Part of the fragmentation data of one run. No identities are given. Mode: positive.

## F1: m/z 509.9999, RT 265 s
strong (>30%): 212.9927 216.9999 266.9387 269.9225 294.1619 390.3030 394.8318 397.1028 419.3699 449.9342 450.8231 475.8150 493.8324 498.4790 507.5072 507.8368 507.9981 508.3689

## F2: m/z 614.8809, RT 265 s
strong (>30%): 85.0627 87.0426 89.0621 103.0746 113.0626 131.1076 133.0881 147.1001 162.1213 163.1239 177.1120 257.1349 403.2047 412.8583 492.8620 531.1025 612.3873 614.8868

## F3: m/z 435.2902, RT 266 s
strong (>30%): 89.0624 103.0756 133.0849
medium (5-30%): 104.0778 117.0923 118.0911 131.0760 139.0787 147.1031 173.0278 177.1143 189.0050 202.1189 295.2501 297.1913 377.0460 384.8495 390.8946

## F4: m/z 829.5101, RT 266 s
strong (>30%): 243.0520 377.0735 829.5132
medium (5-30%): 105.0916 135.0259 233.0265 251.0409 256.2383 317.1057 395.1446 425.2779 454.3380 456.2034 557.1449 779.4011 807.9479 827.7585 827.9718

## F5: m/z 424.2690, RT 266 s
strong (>30%): 117.0883 118.0922 122.0633 133.0876 151.0374 162.1172 179.1379 220.1710 243.1519 251.9186 265.1001 275.1999 319.0341 363.1547 376.8717 388.8901 391.8886 393.1187

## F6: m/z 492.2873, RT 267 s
strong (>30%): 492.2904
medium (5-30%): 103.0759 117.0892 147.1022 205.1428 489.2947 489.7867 489.8224 490.2817
weak (<5%): 118.0919 158.0956 162.1057 177.1112 191.1225 195.1100 308.1440 319.1811 408.2395

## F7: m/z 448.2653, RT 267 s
strong (>30%): 103.0772 448.2593
medium (5-30%): 117.0891 118.0946 147.0992 173.0946 177.1114 203.0945 246.1490 253.1808 279.1806 350.3922 356.1948 372.2270 406.4938 428.8445 445.7595 446.2915

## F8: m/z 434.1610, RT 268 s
strong (>30%): 89.0596 125.0943 237.2207 255.2321 397.2353
medium (5-30%): 133.0837 153.1290 171.1419 234.9461 237.2450 238.2150 261.0787 295.0888 341.8628 390.7889 411.1473 418.8073 434.1550

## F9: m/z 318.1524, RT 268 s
strong (>30%): 200.0459 318.1520
medium (5-30%): 140.0217 146.0234 155.0303 161.0262 170.9967 182.0328 185.0093 189.0050 201.0076 219.0140 237.0317 247.1362 261.0261 279.0374 283.1156 298.2707

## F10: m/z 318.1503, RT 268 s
strong (>30%): 318.1506
medium (5-30%): 155.0287 161.0284 182.0335 191.0397 200.0474 219.0204 261.0211 279.0344
weak (<5%): 123.0283 146.0208 162.0309 201.0409 241.0032 257.1193 277.0645 297.0415 301.2623

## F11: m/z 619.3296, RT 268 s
strong (>30%): 619.3292
medium (5-30%): 457.2772 458.2834 617.3659
weak (<5%): 81.0344 88.0453 163.0611 188.1005 196.1376 301.1220 337.2351 410.8387 426.8430 428.8355 459.2646 508.2887 540.0058 573.2524

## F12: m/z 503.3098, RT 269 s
strong (>30%): 103.0739 117.0907 147.1036 161.1216 177.1154
medium (5-30%): 133.0822 136.0784 178.1108 219.1434 223.1579 259.1573 325.2136 327.1987 353.2252 362.9094 386.2578 428.3568 487.7647

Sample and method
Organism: Homo sapiens
Acquired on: maXis
Clinical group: healthy
Material: facial skin swab
Method: C18 reverse phase, ESI positive, maXis
Extract: ethanol-water 1:1
Title: Shiseido skin samples
Keywords: skin, beauty products
Repository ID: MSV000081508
